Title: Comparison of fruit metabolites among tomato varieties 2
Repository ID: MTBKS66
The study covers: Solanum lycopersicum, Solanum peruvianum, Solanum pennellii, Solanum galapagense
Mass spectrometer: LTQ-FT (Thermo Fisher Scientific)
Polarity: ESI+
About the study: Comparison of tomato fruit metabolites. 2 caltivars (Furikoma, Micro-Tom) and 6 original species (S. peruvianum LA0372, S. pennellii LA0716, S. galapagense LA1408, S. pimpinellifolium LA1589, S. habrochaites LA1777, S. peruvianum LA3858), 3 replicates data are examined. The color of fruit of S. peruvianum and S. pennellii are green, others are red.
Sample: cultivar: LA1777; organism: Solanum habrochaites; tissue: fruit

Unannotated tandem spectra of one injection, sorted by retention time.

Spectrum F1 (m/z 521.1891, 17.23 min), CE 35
m/z=329.065, rel=283
m/z=340.320, rel=227
m/z=341.651, rel=421
m/z=359.127, rel=367
m/z=374.120, rel=217
m/z=378.349, rel=320
m/z=416.690, rel=253
m/z=421.460, rel=276
m/z=424.785, rel=933
m/z=434.070, rel=398
m/z=440.006, rel=311
m/z=471.067, rel=267
m/z=477.494, rel=323
m/z=500.094, rel=369
m/z=502.245, rel=297
m/z=503.369, rel=999
m/z=511.800, rel=725
m/z=512.469, rel=316

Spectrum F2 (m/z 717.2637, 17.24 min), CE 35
m/z=363.420, rel=219
m/z=380.818, rel=183
m/z=436.954, rel=154
m/z=444.410, rel=187
m/z=469.510, rel=377
m/z=483.239, rel=138
m/z=502.904, rel=289
m/z=525.328, rel=563
m/z=539.683, rel=131
m/z=540.379, rel=361
m/z=543.669, rel=179
m/z=545.389, rel=150
m/z=555.231, rel=999
m/z=636.174, rel=291
m/z=641.409, rel=176
m/z=681.159, rel=254
m/z=699.187, rel=783
m/z=701.285, rel=283

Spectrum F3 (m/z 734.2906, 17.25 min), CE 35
m/z=324.053, rel=66
m/z=376.373, rel=36
m/z=443.021, rel=80
m/z=499.421, rel=60
m/z=501.366, rel=74
m/z=516.317, rel=52
m/z=517.975, rel=36
m/z=545.252, rel=53
m/z=570.319, rel=36
m/z=572.150, rel=52
m/z=600.283, rel=86
m/z=603.243, rel=74
m/z=645.144, rel=46
m/z=663.102, rel=55
m/z=698.089, rel=323
m/z=702.474, rel=41
m/z=716.302, rel=999
m/z=725.245, rel=77

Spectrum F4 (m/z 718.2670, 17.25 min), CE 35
m/z=334.250, rel=74
m/z=470.335, rel=64
m/z=555.915, rel=373
m/z=557.457, rel=257
m/z=589.115, rel=56
m/z=590.051, rel=58
m/z=607.449, rel=171
m/z=630.081, rel=62
m/z=643.368, rel=63
m/z=644.206, rel=175
m/z=658.380, rel=66
m/z=668.389, rel=183
m/z=682.010, rel=153
m/z=686.386, rel=999
m/z=695.832, rel=71
m/z=700.284, rel=825
m/z=701.255, rel=149
m/z=701.882, rel=64

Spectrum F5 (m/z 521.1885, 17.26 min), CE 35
m/z=236.255, rel=662
m/z=237.252, rel=152
m/z=309.759, rel=236
m/z=323.795, rel=174
m/z=341.207, rel=228
m/z=344.882, rel=169
m/z=359.145, rel=551
m/z=378.317, rel=185
m/z=383.191, rel=139
m/z=402.843, rel=141
m/z=407.426, rel=192
m/z=424.708, rel=355
m/z=437.057, rel=330
m/z=476.088, rel=137
m/z=485.157, rel=178
m/z=503.074, rel=999
m/z=503.748, rel=208
m/z=504.896, rel=232

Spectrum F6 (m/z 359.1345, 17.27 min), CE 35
m/z=137.170, rel=632
m/z=197.088, rel=914
m/z=265.187, rel=582
m/z=299.198, rel=279
m/z=305.200, rel=414
m/z=314.204, rel=502
m/z=322.900, rel=488
m/z=327.140, rel=428
m/z=331.187, rel=249
m/z=336.202, rel=475
m/z=337.240, rel=524
m/z=341.366, rel=553
m/z=342.050, rel=221
m/z=342.974, rel=254
m/z=344.261, rel=555
m/z=350.276, rel=773
m/z=351.017, rel=999
m/z=351.897, rel=277

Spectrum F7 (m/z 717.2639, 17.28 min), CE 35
m/z=251.907, rel=256
m/z=356.033, rel=361
m/z=470.167, rel=266
m/z=502.237, rel=472
m/z=521.184, rel=251
m/z=537.655, rel=520
m/z=543.514, rel=396
m/z=555.081, rel=999
m/z=582.961, rel=319
m/z=585.239, rel=393
m/z=602.500, rel=360
m/z=611.490, rel=647
m/z=617.018, rel=527
m/z=620.351, rel=243
m/z=627.187, rel=291
m/z=679.070, rel=320
m/z=682.355, rel=478
m/z=699.256, rel=922

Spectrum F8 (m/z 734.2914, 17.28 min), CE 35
m/z=330.302, rel=33
m/z=375.969, rel=59
m/z=408.213, rel=33
m/z=499.153, rel=34
m/z=545.616, rel=83
m/z=558.447, rel=58
m/z=572.143, rel=164
m/z=628.814, rel=33
m/z=638.275, rel=75
m/z=645.193, rel=121
m/z=653.812, rel=36
m/z=655.508, rel=66
m/z=687.220, rel=43
m/z=690.968, rel=73
m/z=698.278, rel=104
m/z=700.952, rel=55
m/z=702.576, rel=39
m/z=716.253, rel=999

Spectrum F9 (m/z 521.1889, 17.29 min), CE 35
m/z=178.933, rel=84
m/z=236.179, rel=919
m/z=237.194, rel=193
m/z=238.301, rel=99
m/z=324.376, rel=78
m/z=341.161, rel=95
m/z=342.114, rel=245
m/z=359.145, rel=999
m/z=424.801, rel=245
m/z=431.523, rel=76
m/z=439.993, rel=95
m/z=476.188, rel=200
m/z=477.263, rel=138
m/z=502.355, rel=424
m/z=503.273, rel=789
m/z=504.426, rel=278
m/z=511.770, rel=118
m/z=512.802, rel=92

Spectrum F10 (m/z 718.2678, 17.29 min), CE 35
m/z=484.050, rel=67
m/z=508.501, rel=70
m/z=538.444, rel=96
m/z=540.267, rel=78
m/z=554.992, rel=98
m/z=556.259, rel=107
m/z=579.865, rel=188
m/z=589.687, rel=169
m/z=607.475, rel=182
m/z=613.915, rel=77
m/z=631.399, rel=70
m/z=647.232, rel=214
m/z=649.298, rel=92
m/z=668.275, rel=200
m/z=676.513, rel=94
m/z=682.196, rel=89
m/z=686.309, rel=742
m/z=700.343, rel=999

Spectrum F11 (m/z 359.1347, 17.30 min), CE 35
m/z=179.216, rel=524
m/z=262.817, rel=536
m/z=269.796, rel=234
m/z=287.214, rel=389
m/z=299.039, rel=325
m/z=309.011, rel=262
m/z=313.315, rel=368
m/z=315.124, rel=569
m/z=322.850, rel=883
m/z=327.122, rel=310
m/z=328.288, rel=455
m/z=335.228, rel=303
m/z=336.665, rel=286
m/z=340.666, rel=563
m/z=341.279, rel=513
m/z=342.372, rel=296
m/z=344.035, rel=999
m/z=349.740, rel=610

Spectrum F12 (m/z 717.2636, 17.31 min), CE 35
m/z=316.341, rel=141
m/z=375.367, rel=143
m/z=387.017, rel=144
m/z=464.926, rel=191
m/z=500.501, rel=125
m/z=537.712, rel=144
m/z=543.557, rel=210
m/z=554.440, rel=337
m/z=555.146, rel=999
m/z=621.336, rel=219
m/z=636.299, rel=191
m/z=638.072, rel=131
m/z=646.193, rel=255
m/z=671.388, rel=138
m/z=681.063, rel=239
m/z=685.261, rel=338
m/z=699.260, rel=543
m/z=700.359, rel=236

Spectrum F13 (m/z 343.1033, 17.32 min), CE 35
m/z=163.097, rel=519
m/z=180.955, rel=514
m/z=236.143, rel=295
m/z=241.221, rel=177
m/z=243.213, rel=211
m/z=274.197, rel=398
m/z=275.226, rel=443
m/z=279.727, rel=147
m/z=298.869, rel=256
m/z=301.195, rel=398
m/z=311.131, rel=477
m/z=316.168, rel=234
m/z=321.121, rel=195
m/z=322.820, rel=175
m/z=324.740, rel=529
m/z=325.353, rel=999
m/z=334.342, rel=420
m/z=335.029, rel=224

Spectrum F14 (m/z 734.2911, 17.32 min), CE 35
m/z=541.300, rel=44
m/z=558.133, rel=74
m/z=571.925, rel=58
m/z=602.612, rel=47
m/z=644.591, rel=43
m/z=670.150, rel=58
m/z=698.064, rel=62
m/z=698.693, rel=37
m/z=715.812, rel=69
m/z=716.432, rel=999

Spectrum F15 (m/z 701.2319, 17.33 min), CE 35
m/z=472.282, rel=259
m/z=520.946, rel=669
m/z=524.493, rel=312
m/z=527.277, rel=463
m/z=539.401, rel=999
m/z=572.862, rel=338
m/z=584.299, rel=186
m/z=608.064, rel=833
m/z=611.222, rel=353
m/z=620.480, rel=391
m/z=625.374, rel=424
m/z=641.222, rel=198
m/z=657.257, rel=181
m/z=665.580, rel=192
m/z=683.337, rel=465
m/z=684.559, rel=538
m/z=685.508, rel=183
m/z=692.214, rel=728

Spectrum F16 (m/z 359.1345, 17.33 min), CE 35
m/z=189.136, rel=135
m/z=228.179, rel=327
m/z=239.927, rel=150
m/z=252.864, rel=176
m/z=268.949, rel=216
m/z=278.092, rel=249
m/z=294.032, rel=122
m/z=297.206, rel=127
m/z=322.252, rel=141
m/z=327.163, rel=149
m/z=328.262, rel=198
m/z=329.074, rel=119
m/z=335.253, rel=209
m/z=341.330, rel=999
m/z=344.093, rel=254
m/z=347.956, rel=141
m/z=349.696, rel=206
m/z=351.219, rel=218

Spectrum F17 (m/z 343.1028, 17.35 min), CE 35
m/z=181.174, rel=999
m/z=198.972, rel=153
m/z=253.140, rel=168
m/z=262.314, rel=134
m/z=274.986, rel=642
m/z=279.104, rel=194
m/z=280.042, rel=540
m/z=282.352, rel=261
m/z=297.088, rel=210
m/z=298.302, rel=276
m/z=300.327, rel=240
m/z=305.319, rel=154
m/z=309.085, rel=519
m/z=311.299, rel=413
m/z=317.842, rel=269
m/z=325.250, rel=904
m/z=326.162, rel=338
m/z=334.094, rel=415

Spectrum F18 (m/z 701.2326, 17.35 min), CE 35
m/z=486.849, rel=357
m/z=521.102, rel=470
m/z=523.850, rel=297
m/z=526.977, rel=278
m/z=539.275, rel=700
m/z=579.664, rel=363
m/z=593.130, rel=291
m/z=600.164, rel=353
m/z=605.772, rel=468
m/z=612.937, rel=373
m/z=619.467, rel=438
m/z=628.710, rel=271
m/z=632.733, rel=310
m/z=637.617, rel=296
m/z=648.917, rel=726
m/z=657.322, rel=583
m/z=682.883, rel=999
m/z=685.153, rel=379

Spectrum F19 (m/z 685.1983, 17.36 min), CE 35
m/z=324.854, rel=336
m/z=342.697, rel=761
m/z=397.235, rel=98
m/z=486.827, rel=999
m/z=504.555, rel=113
m/z=522.571, rel=843
m/z=523.315, rel=93
m/z=541.016, rel=117
m/z=547.932, rel=59
m/z=566.925, rel=63
m/z=579.826, rel=79
m/z=597.099, rel=59
m/z=604.400, rel=69
m/z=627.020, rel=66
m/z=631.314, rel=90
m/z=632.319, rel=128
m/z=648.585, rel=342
m/z=667.000, rel=645

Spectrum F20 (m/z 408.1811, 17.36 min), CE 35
m/z=162.106, rel=117
m/z=262.083, rel=497
m/z=279.047, rel=999
m/z=333.229, rel=130
m/z=390.202, rel=50

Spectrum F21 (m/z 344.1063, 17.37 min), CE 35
m/z=147.117, rel=612
m/z=165.099, rel=802
m/z=181.092, rel=116
m/z=182.066, rel=478
m/z=240.193, rel=89
m/z=276.092, rel=999
m/z=279.896, rel=156
m/z=285.888, rel=104
m/z=291.872, rel=81
m/z=294.135, rel=101
m/z=302.225, rel=98
m/z=308.764, rel=141
m/z=311.923, rel=349
m/z=312.801, rel=91
m/z=316.014, rel=184
m/z=327.310, rel=879
m/z=329.809, rel=157
m/z=336.137, rel=264

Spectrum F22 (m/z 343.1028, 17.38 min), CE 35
m/z=163.016, rel=548
m/z=181.085, rel=999
m/z=222.023, rel=101
m/z=252.837, rel=199
m/z=256.247, rel=173
m/z=274.815, rel=292
m/z=278.063, rel=142
m/z=282.895, rel=163
m/z=302.162, rel=107
m/z=305.738, rel=146
m/z=307.060, rel=120
m/z=309.255, rel=360
m/z=311.861, rel=162
m/z=315.667, rel=387
m/z=325.203, rel=846
m/z=326.020, rel=262
m/z=334.229, rel=197
m/z=334.832, rel=155

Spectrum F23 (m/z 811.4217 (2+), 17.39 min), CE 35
m/z=665.886, rel=47
m/z=666.522, rel=137
m/z=680.238, rel=489
m/z=680.952, rel=161
m/z=722.824, rel=133
m/z=723.555, rel=40
m/z=728.065, rel=67
m/z=736.766, rel=999
m/z=737.460, rel=319
m/z=788.491, rel=247
m/z=793.260, rel=55
m/z=793.985, rel=82
m/z=802.112, rel=45
m/z=1066.383, rel=81
m/z=1164.478, rel=74
m/z=1165.503, rel=203
m/z=1166.509, rel=55
m/z=1222.530, rel=80

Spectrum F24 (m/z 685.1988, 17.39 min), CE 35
m/z=324.993, rel=570
m/z=342.947, rel=447
m/z=361.167, rel=297
m/z=486.468, rel=939
m/z=487.110, rel=482
m/z=499.316, rel=377
m/z=522.714, rel=999
m/z=582.622, rel=297
m/z=597.186, rel=307
m/z=603.616, rel=356
m/z=604.793, rel=556
m/z=612.293, rel=365
m/z=618.985, rel=431
m/z=653.429, rel=699
m/z=659.977, rel=378
m/z=667.131, rel=605
m/z=672.952, rel=321
m/z=674.160, rel=448

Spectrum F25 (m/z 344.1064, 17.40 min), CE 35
m/z=147.051, rel=916
m/z=165.084, rel=999
m/z=180.148, rel=88
m/z=182.185, rel=86
m/z=228.879, rel=31
m/z=266.017, rel=31
m/z=276.007, rel=375
m/z=286.174, rel=31
m/z=308.967, rel=341
m/z=316.103, rel=37
m/z=321.061, rel=41
m/z=322.949, rel=45
m/z=326.311, rel=130
m/z=327.240, rel=456
m/z=328.032, rel=41
m/z=335.365, rel=208
m/z=336.361, rel=166
m/z=338.351, rel=76

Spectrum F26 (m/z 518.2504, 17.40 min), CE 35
m/z=179.073, rel=47
m/z=236.178, rel=999
m/z=474.298, rel=49
m/z=500.242, rel=58
m/z=501.259, rel=410

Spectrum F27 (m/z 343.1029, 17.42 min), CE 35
m/z=163.094, rel=194
m/z=181.070, rel=545
m/z=256.055, rel=173
m/z=275.101, rel=647
m/z=287.198, rel=160
m/z=296.217, rel=117
m/z=297.209, rel=107
m/z=298.096, rel=144
m/z=307.101, rel=181
m/z=312.130, rel=124
m/z=313.120, rel=106
m/z=315.775, rel=167
m/z=321.102, rel=97
m/z=325.222, rel=999
m/z=326.167, rel=119
m/z=329.274, rel=159
m/z=333.915, rel=638
m/z=334.724, rel=483

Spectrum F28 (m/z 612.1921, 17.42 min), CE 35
m/z=268.186, rel=78
m/z=399.205, rel=35
m/z=430.216, rel=52
m/z=449.481, rel=110
m/z=450.137, rel=999

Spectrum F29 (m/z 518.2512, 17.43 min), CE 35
m/z=179.186, rel=36
m/z=236.132, rel=999
m/z=474.301, rel=59
m/z=500.240, rel=75
m/z=501.264, rel=371

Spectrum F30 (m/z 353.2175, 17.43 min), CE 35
m/z=170.916, rel=119
m/z=174.108, rel=86
m/z=178.189, rel=301
m/z=179.124, rel=205
m/z=203.008, rel=102
m/z=235.274, rel=70
m/z=263.308, rel=91
m/z=276.248, rel=75
m/z=282.269, rel=99
m/z=307.956, rel=999
m/z=321.245, rel=222
m/z=322.717, rel=69
m/z=326.201, rel=119
m/z=331.059, rel=184
m/z=331.742, rel=115
m/z=335.271, rel=679
m/z=336.226, rel=77
m/z=339.263, rel=98

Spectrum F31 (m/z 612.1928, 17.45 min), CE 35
m/z=268.165, rel=72
m/z=398.250, rel=31
m/z=399.263, rel=41
m/z=430.180, rel=43
m/z=450.148, rel=999

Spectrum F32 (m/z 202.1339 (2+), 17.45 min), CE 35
m/z=122.148, rel=32
m/z=124.236, rel=59
m/z=130.159, rel=37
m/z=132.125, rel=80
m/z=142.235, rel=131
m/z=150.080, rel=52
m/z=160.200, rel=387
m/z=166.239, rel=49
m/z=167.221, rel=999
m/z=174.028, rel=107
m/z=175.018, rel=33
m/z=184.260, rel=71
m/z=185.030, rel=113

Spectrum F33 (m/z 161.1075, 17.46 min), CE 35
m/z=144.111, rel=999

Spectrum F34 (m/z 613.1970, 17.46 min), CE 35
m/z=268.213, rel=57
m/z=269.232, rel=44
m/z=431.198, rel=43
m/z=448.211, rel=102
m/z=450.152, rel=290
m/z=451.130, rel=999

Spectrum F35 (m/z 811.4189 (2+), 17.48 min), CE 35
m/z=666.387, rel=166
m/z=680.265, rel=518
m/z=681.151, rel=130
m/z=722.832, rel=90
m/z=723.568, rel=50
m/z=736.829, rel=999
m/z=737.593, rel=245
m/z=788.556, rel=237
m/z=793.741, rel=103
m/z=802.184, rel=52
m/z=994.446, rel=46
m/z=995.487, rel=35
m/z=1066.481, rel=79
m/z=1164.574, rel=79
m/z=1165.502, rel=147
m/z=1166.370, rel=53
m/z=1221.445, rel=36
m/z=1222.474, rel=55

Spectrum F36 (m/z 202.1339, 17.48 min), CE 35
m/z=122.124, rel=96
m/z=130.039, rel=90
m/z=131.106, rel=68
m/z=132.176, rel=129
m/z=166.128, rel=74
m/z=167.130, rel=999
m/z=173.825, rel=224
m/z=174.921, rel=117
m/z=184.166, rel=75
m/z=185.056, rel=55
m/z=193.249, rel=66

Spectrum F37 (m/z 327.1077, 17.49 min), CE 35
m/z=133.162, rel=220
m/z=165.075, rel=193
m/z=174.922, rel=175
m/z=215.180, rel=147
m/z=233.110, rel=105
m/z=250.947, rel=999
m/z=267.174, rel=70
m/z=270.283, rel=66
m/z=271.272, rel=71
m/z=283.067, rel=175
m/z=284.083, rel=148
m/z=289.191, rel=46
m/z=304.332, rel=84
m/z=308.379, rel=100
m/z=309.128, rel=248
m/z=310.758, rel=74
m/z=317.711, rel=125
m/z=318.396, rel=92

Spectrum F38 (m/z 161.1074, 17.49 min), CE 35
m/z=144.140, rel=999

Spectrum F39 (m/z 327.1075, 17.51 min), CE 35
m/z=99.054, rel=68
m/z=133.167, rel=221
m/z=137.151, rel=78
m/z=174.943, rel=260
m/z=177.139, rel=55
m/z=214.858, rel=73
m/z=229.264, rel=107
m/z=233.163, rel=161
m/z=236.816, rel=80
m/z=246.199, rel=81
m/z=250.863, rel=999
m/z=270.289, rel=128
m/z=281.164, rel=47
m/z=283.160, rel=231
m/z=284.168, rel=227
m/z=291.110, rel=70
m/z=309.037, rel=235
m/z=318.204, rel=117

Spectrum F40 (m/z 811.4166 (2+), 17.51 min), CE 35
m/z=666.607, rel=137
m/z=680.246, rel=517
m/z=680.910, rel=143
m/z=722.801, rel=128
m/z=723.481, rel=48
m/z=728.129, rel=55
m/z=736.770, rel=999
m/z=737.491, rel=372
m/z=788.464, rel=287
m/z=793.273, rel=35
m/z=794.076, rel=69
m/z=1065.440, rel=38
m/z=1066.459, rel=65
m/z=1067.415, rel=50
m/z=1164.490, rel=81
m/z=1165.514, rel=235
m/z=1166.536, rel=53
m/z=1222.522, rel=82

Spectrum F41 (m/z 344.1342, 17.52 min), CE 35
m/z=147.047, rel=678
m/z=165.072, rel=999
m/z=180.145, rel=102
m/z=182.028, rel=85
m/z=309.052, rel=147

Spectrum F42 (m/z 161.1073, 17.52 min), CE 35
m/z=144.080, rel=999

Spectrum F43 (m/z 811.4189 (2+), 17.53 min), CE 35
m/z=665.878, rel=43
m/z=666.543, rel=90
m/z=680.388, rel=527
m/z=681.449, rel=40
m/z=722.992, rel=150
m/z=727.992, rel=52
m/z=736.354, rel=95
m/z=736.993, rel=999
m/z=737.873, rel=52
m/z=788.503, rel=169
m/z=793.379, rel=38
m/z=794.136, rel=79
m/z=802.186, rel=34
m/z=1066.468, rel=62
m/z=1164.605, rel=58
m/z=1165.488, rel=139
m/z=1166.483, rel=43
m/z=1222.505, rel=68

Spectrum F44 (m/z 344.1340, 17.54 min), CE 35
m/z=147.085, rel=681
m/z=165.032, rel=999
m/z=180.067, rel=99
m/z=182.081, rel=83
m/z=308.339, rel=36
m/z=308.945, rel=128

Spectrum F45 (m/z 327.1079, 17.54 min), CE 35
m/z=133.165, rel=124
m/z=137.134, rel=46
m/z=165.005, rel=104
m/z=175.088, rel=178
m/z=177.143, rel=79
m/z=215.138, rel=88
m/z=221.224, rel=62
m/z=233.097, rel=92
m/z=251.010, rel=999
m/z=269.929, rel=75
m/z=283.060, rel=95
m/z=284.116, rel=360
m/z=297.193, rel=62
m/z=299.056, rel=80
m/z=309.249, rel=348
m/z=313.105, rel=51
m/z=317.745, rel=72
m/z=318.814, rel=76

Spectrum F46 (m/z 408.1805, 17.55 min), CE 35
m/z=161.994, rel=141
m/z=262.126, rel=326
m/z=279.071, rel=999
m/z=333.251, rel=74
m/z=390.192, rel=36

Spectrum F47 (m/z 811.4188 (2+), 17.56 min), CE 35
m/z=666.181, rel=174
m/z=680.250, rel=529
m/z=680.973, rel=206
m/z=722.779, rel=121
m/z=723.583, rel=63
m/z=728.077, rel=95
m/z=736.692, rel=999
m/z=737.431, rel=444
m/z=788.466, rel=307
m/z=794.015, rel=102
m/z=1065.332, rel=53
m/z=1066.381, rel=75
m/z=1164.583, rel=95
m/z=1165.510, rel=205
m/z=1166.474, rel=63
m/z=1221.482, rel=46
m/z=1222.486, rel=106
m/z=1223.595, rel=46

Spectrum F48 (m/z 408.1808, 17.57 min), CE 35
m/z=162.059, rel=131
m/z=261.999, rel=334
m/z=279.134, rel=999
m/z=333.062, rel=62

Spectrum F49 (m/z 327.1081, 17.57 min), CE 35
m/z=99.040, rel=76
m/z=132.984, rel=162
m/z=165.073, rel=122
m/z=174.963, rel=276
m/z=215.005, rel=98
m/z=229.030, rel=40
m/z=233.162, rel=49
m/z=236.987, rel=41
m/z=239.017, rel=73
m/z=250.885, rel=999
m/z=270.307, rel=95
m/z=283.069, rel=208
m/z=284.135, rel=184
m/z=285.243, rel=60
m/z=299.180, rel=36
m/z=309.150, rel=248
m/z=317.929, rel=366
m/z=318.772, rel=77

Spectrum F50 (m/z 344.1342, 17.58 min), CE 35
m/z=147.062, rel=768
m/z=165.086, rel=999
m/z=180.063, rel=102
m/z=182.051, rel=74
m/z=276.077, rel=63
m/z=308.848, rel=170
m/z=327.280, rel=40
m/z=335.044, rel=31

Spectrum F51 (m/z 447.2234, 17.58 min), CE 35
m/z=247.066, rel=146
m/z=315.317, rel=139
m/z=316.112, rel=141
m/z=318.245, rel=113
m/z=350.662, rel=999
m/z=351.341, rel=629
m/z=376.257, rel=160
m/z=401.249, rel=168
m/z=402.145, rel=133
m/z=403.164, rel=138
m/z=411.159, rel=205
m/z=413.267, rel=411
m/z=414.448, rel=972
m/z=423.192, rel=106
m/z=429.242, rel=675
m/z=430.360, rel=430
m/z=437.960, rel=711
m/z=438.768, rel=261

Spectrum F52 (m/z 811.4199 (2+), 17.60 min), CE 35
m/z=666.183, rel=146
m/z=680.202, rel=453
m/z=680.901, rel=178
m/z=722.818, rel=162
m/z=723.558, rel=59
m/z=736.769, rel=999
m/z=737.463, rel=315
m/z=788.326, rel=184
m/z=789.049, rel=71
m/z=793.612, rel=75
m/z=802.156, rel=47
m/z=1065.552, rel=45
m/z=1066.451, rel=60
m/z=1164.447, rel=83
m/z=1165.474, rel=201
m/z=1166.469, rel=62
m/z=1222.625, rel=66
m/z=1223.638, rel=39

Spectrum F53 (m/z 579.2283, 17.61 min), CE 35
m/z=195.159, rel=139
m/z=335.280, rel=185
m/z=338.260, rel=45
m/z=367.369, rel=999
m/z=397.219, rel=40
m/z=416.027, rel=62
m/z=416.952, rel=75
m/z=448.214, rel=105
m/z=484.465, rel=46
m/z=488.518, rel=42
m/z=521.600, rel=49
m/z=541.156, rel=55
m/z=547.284, rel=463
m/z=549.247, rel=67
m/z=550.019, rel=387
m/z=553.325, rel=42
m/z=561.073, rel=118
m/z=569.943, rel=395

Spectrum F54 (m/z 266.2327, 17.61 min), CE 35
m/z=137.986, rel=31
m/z=166.135, rel=92
m/z=167.069, rel=99
m/z=174.012, rel=75
m/z=178.115, rel=36
m/z=201.947, rel=625
m/z=203.066, rel=49
m/z=207.053, rel=48
m/z=218.117, rel=38
m/z=222.140, rel=44
m/z=222.975, rel=49
m/z=225.016, rel=31
m/z=237.991, rel=999
m/z=238.983, rel=46
m/z=248.282, rel=88
m/z=249.237, rel=225
m/z=257.219, rel=76

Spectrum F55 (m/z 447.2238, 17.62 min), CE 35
m/z=247.082, rel=81
m/z=285.234, rel=136
m/z=350.862, rel=999
m/z=351.791, rel=100
m/z=360.311, rel=69
m/z=365.787, rel=99
m/z=385.357, rel=59
m/z=386.874, rel=41
m/z=393.945, rel=36
m/z=401.328, rel=113
m/z=402.288, rel=63
m/z=411.241, rel=106
m/z=413.233, rel=346
m/z=414.362, rel=579
m/z=429.154, rel=368
m/z=430.259, rel=150
m/z=431.040, rel=34
m/z=438.174, rel=101

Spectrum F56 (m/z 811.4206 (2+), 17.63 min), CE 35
m/z=666.282, rel=110
m/z=666.967, rel=41
m/z=680.232, rel=443
m/z=681.014, rel=120
m/z=723.022, rel=195
m/z=728.107, rel=63
m/z=736.750, rel=999
m/z=737.489, rel=333
m/z=788.373, rel=163
m/z=789.122, rel=44
m/z=793.289, rel=38
m/z=793.965, rel=92
m/z=802.044, rel=52
m/z=1066.435, rel=66
m/z=1164.613, rel=89
m/z=1165.489, rel=145
m/z=1166.569, rel=65
m/z=1222.500, rel=60

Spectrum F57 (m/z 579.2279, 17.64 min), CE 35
m/z=195.119, rel=117
m/z=335.317, rel=67
m/z=367.326, rel=999
m/z=387.007, rel=42
m/z=397.312, rel=65
m/z=455.505, rel=35
m/z=482.748, rel=46
m/z=497.607, rel=60
m/z=498.581, rel=37
m/z=522.240, rel=65
m/z=543.793, rel=35
m/z=547.251, rel=400
m/z=549.010, rel=53
m/z=550.013, rel=321
m/z=561.420, rel=65
m/z=563.250, rel=66
m/z=569.879, rel=147
m/z=570.660, rel=61

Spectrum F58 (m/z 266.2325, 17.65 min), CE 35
m/z=166.128, rel=91
m/z=174.054, rel=57
m/z=194.929, rel=30
m/z=202.106, rel=486
m/z=203.050, rel=101
m/z=222.104, rel=38
m/z=237.999, rel=999
m/z=248.097, rel=119
m/z=249.142, rel=177

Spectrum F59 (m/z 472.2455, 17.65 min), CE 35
m/z=163.189, rel=150
m/z=220.135, rel=999
m/z=222.175, rel=40
m/z=236.177, rel=69
m/z=293.143, rel=66
m/z=310.252, rel=711
m/z=454.282, rel=155
m/z=455.287, rel=335

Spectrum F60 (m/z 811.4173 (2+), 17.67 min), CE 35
m/z=308.172, rel=36
m/z=666.430, rel=172
m/z=679.942, rel=172
m/z=680.686, rel=483
m/z=722.816, rel=125
m/z=723.514, rel=71
m/z=728.092, rel=72
m/z=736.801, rel=999
m/z=737.567, rel=348
m/z=788.519, rel=194
m/z=793.623, rel=97
m/z=794.414, rel=37
m/z=1065.444, rel=51
m/z=1066.485, rel=76
m/z=1164.446, rel=70
m/z=1165.505, rel=170
m/z=1166.613, rel=66
m/z=1222.417, rel=85
